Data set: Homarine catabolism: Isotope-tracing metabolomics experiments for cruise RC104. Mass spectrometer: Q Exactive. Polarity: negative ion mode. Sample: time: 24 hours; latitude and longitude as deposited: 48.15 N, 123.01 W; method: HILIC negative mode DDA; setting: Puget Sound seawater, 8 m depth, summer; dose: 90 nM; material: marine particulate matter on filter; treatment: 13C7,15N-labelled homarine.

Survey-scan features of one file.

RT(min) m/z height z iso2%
23.10 211.9170 3.9e4 - -
23.10 244.0837 3.0e4 - -
23.10 224.9182 2.2e4 - -
23.10 212.0257 2.1e4 - -
23.10 82.0479 2.1e4 - -
23.10 164.0648 2.1e4 - -
23.10 121.0031 1.9e4 - -
23.10 93.0190 1.6e4 - -
23.10 230.9105 1.6e4 - -
23.13 212.8741 4.7e4 - -
23.13 183.0669 2.7e4 - -
23.13 61.0255 2.3e4 - -
23.13 253.9024 2.1e4 - -
23.13 132.0385 1.9e4 - -
23.13 149.0822 1.7e4 - -
23.13 170.0463 1.5e4 - -
23.13 344.8517 1.5e4 - -
23.13 254.9260 1.2e4 - -
23.14 296.8828 4.0e4 - -
23.14 154.9713 3.0e4 - -
23.14 335.8515 2.1e4 - -
23.16 190.9423 5.2e4 - -
23.16 212.0164 3.1e4 - -
23.16 75.9933 2.5e4 - -
23.16 366.8762 1.7e4 - -
23.16 143.9145 1.4e4 - -
23.19 152.9825 3.9e4 - -
23.19 249.8836 3.8e4 - -
23.19 264.8995 2.1e4 - -
23.19 151.0138 1.7e4 - -
23.19 130.9627 1.6e4 - -
23.19 126.0549 1.5e4 - -
23.21 94.9629 5.2e4 - -
23.21 212.0173 3.7e4 - -
23.21 274.8811 1.8e4 - -
23.21 158.9554 1.6e4 - -
23.23 212.1234 1.5e4 - -
23.25 280.9053 4.5e4 - -
23.25 249.8957 3.0e4 - -
23.25 334.8802 2.3e4 - -
23.25 110.0364 1.7e4 - -
23.25 208.9406 1.7e4 - -
23.27 300.9045 2.7e4 - -
23.27 215.0932 2.0e4 - -
23.27 218.1043 1.5e4 - -
23.27 138.9134 1.2e4 - -
23.29 241.8948 2.3e4 - -
23.29 199.0730 1.8e4 - -
23.32 157.0109 2.5e4 - -
23.32 335.8518 2.2e4 - -
23.32 241.0839 2.1e4 - -
23.32 240.0888 1.9e4 - -
23.32 271.0950 1.7e4 - -
23.32 149.0709 1.5e4 - -
23.32 132.9832 1.4e4 - -
23.32 190.0807 1.4e4 - -
23.32 380.8526 1.3e4 - -
23.34 112.0391 9.7e4 - -
23.34 106.0158 3.3e4 - -
23.34 302.8657 3.2e4 - -
23.34 61.0024 2.5e4 - -
23.34 346.8770 2.4e4 - -
23.34 277.8894 2.0e4 - -
23.34 297.8855 1.9e4 - -
23.34 124.0267 1.3e4 - -
23.38 285.8781 3.8e4 - -
23.38 362.8549 2.8e4 - -
23.38 212.1327 2.4e4 - -
23.38 172.9162 2.0e4 - -
23.38 355.8480 1.8e4 - -
23.40 244.9031 3.9e4 - -
23.40 75.9933 2.5e4 - -
23.40 133.0315 1.7e4 - -
23.40 262.0945 1.4e4 - -
23.43 116.9273 5.1e4 - -
23.43 103.0289 2.5e4 - -
23.43 175.0254 2.1e4 - -
23.43 192.0519 1.9e4 - -
23.43 218.1043 1.6e4 - -
23.43 146.0965 1.3e4 - -
23.44 211.2790 4.5e4 - -
23.44 196.0622 2.6e4 - -
23.44 117.0291 2.1e4 - -
23.44 428.8261 2.1e4 - -
23.46 98.9655 8.6e4 - -
23.46 61.0166 5.1e4 - -
23.46 134.9600 3.8e4 - -
23.46 76.9900 3.0e4 - -
23.46 92.9660 2.2e4 - -
23.48 171.1381 1.7e4 - -
23.50 108.0078 2.0e4 - -
23.51 149.0822 3.1e4 - -
23.51 163.0696 2.8e4 - -
23.51 200.0935 2.6e4 - -
23.51 61.0080 2.3e4 - -
23.51 129.0446 1.8e4 - -
23.54 106.0157 4.0e4 - -
23.54 93.0187 3.9e4 - -
23.54 243.0996 3.2e4 - -
23.54 162.0493 2.3e4 - -
23.54 194.0676 2.3e4 - -
23.54 61.0038 2.2e4 - -
23.54 202.0616 1.7e4 - -
23.54 93.0000 1.5e4 - -
23.56 142.0399 6.0e4 - -
23.56 156.0557 4.3e4 - -
23.56 117.0291 2.6e4 - -
23.56 110.0364 2.3e4 - -
23.56 170.0464 2.3e4 - -
23.56 258.0995 2.1e4 - -
23.57 235.9042 5.2e4 - -
23.57 211.2792 4.0e4 - -
23.60 159.0400 4.0e4 - -
23.60 82.0479 2.8e4 - -
23.60 139.0331 2.2e4 - -
23.64 61.0166 4.7e4 - -
23.64 64.0054 2.8e4 - -
23.66 186.0777 7.1e4 - -
23.66 297.8856 2.7e4 - -
23.66 204.0408 1.8e4 - -
23.66 97.0282 1.7e4 - -
23.66 134.0461 1.6e4 - -
23.67 125.0538 4.5e4 - -
23.67 106.0477 4.2e4 - -
23.67 148.0618 3.9e4 - -
23.67 82.0159 3.6e4 - -
23.67 155.0353 3.1e4 - -
23.67 215.0679 2.5e4 - -
23.67 128.0089 2.3e4 - -
23.67 75.0187 1.7e4 - -
23.69 231.0882 4.3e4 - -
23.69 305.8743 3.6e4 - -
23.69 156.9074 2.4e4 - -
23.69 133.0144 1.9e4 - -
23.71 151.0376 2.5e4 - -
23.71 123.0317 1.7e4 - -
23.73 142.0498 3.2e4 - -
23.74 300.8938 4.0e4 - -
23.74 183.0668 3.1e4 - -
23.76 255.9006 6.9e4 - -
23.76 214.0727 4.8e4 - -
23.76 151.0696 4.7e4 - -
23.76 93.0193 4.3e4 - -
23.76 121.0144 3.5e4 - -
23.76 121.0588 3.3e4 - -
23.76 192.0518 2.9e4 - -
23.76 179.0930 2.8e4 - -
23.76 135.0426 2.8e4 - -
23.76 137.0474 2.6e4 - -
23.76 215.0931 2.2e4 - -
23.78 212.0938 8.4e4 - -
23.78 146.0542 5.2e4 - -
23.78 203.0931 4.9e4 - -
23.78 341.8685 4.6e4 - -
23.78 242.0679 4.0e4 - -
23.78 185.0825 3.8e4 - -
23.78 234.0629 3.6e4 - -
23.78 186.0512 3.6e4 - -
23.78 234.0992 3.3e4 - -
23.78 119.0477 3.2e4 - -
23.78 247.9116 3.1e4 - -
23.78 149.0709 2.5e4 - -
23.80 288.8866 7.5e4 - -
23.80 106.0158 6.4e4 - -
23.80 434.8433 5.3e4 - -
23.80 169.0510 4.3e4 - -
23.80 136.0393 4.1e4 - -
23.80 130.0498 3.9e4 - -
23.80 183.0516 3.9e4 - -
23.80 202.0616 3.7e4 - -
23.80 229.0839 3.5e4 - -
23.80 61.0140 3.5e4 - -
23.80 258.0994 3.0e4 - -
23.80 128.0535 2.9e4 - -
23.80 245.0789 2.7e4 - -
23.80 227.0571 2.7e4 - -
23.80 193.0359 2.7e4 - -
23.82 308.8826 5.9e4 - -
23.82 225.0624 4.4e4 - -
23.82 258.9091 3.9e4 - -
23.82 447.8329 3.9e4 - -
23.82 238.9126 3.9e4 - -
23.82 118.0133 3.5e4 - -
23.82 240.0887 3.2e4 - -
23.82 113.0231 3.0e4 - -
23.82 200.0934 2.6e4 - -
23.82 163.0697 2.6e4 - -
23.82 97.0281 2.3e4 - -
23.82 247.0834 2.2e4 - -
23.83 394.8506 9.7e4 - -
23.83 361.8650 7.5e4 - -
23.83 500.8150 5.9e4 - -
23.83 117.0291 4.5e4 - -
23.83 107.0112 4.2e4 - -
23.83 260.0788 3.7e4 - -
23.83 201.0412 3.5e4 - -
23.83 204.0771 3.2e4 - -
23.83 185.0560 3.0e4 - -
23.83 61.0093 2.9e4 - -
23.83 133.0146 2.3e4 - -
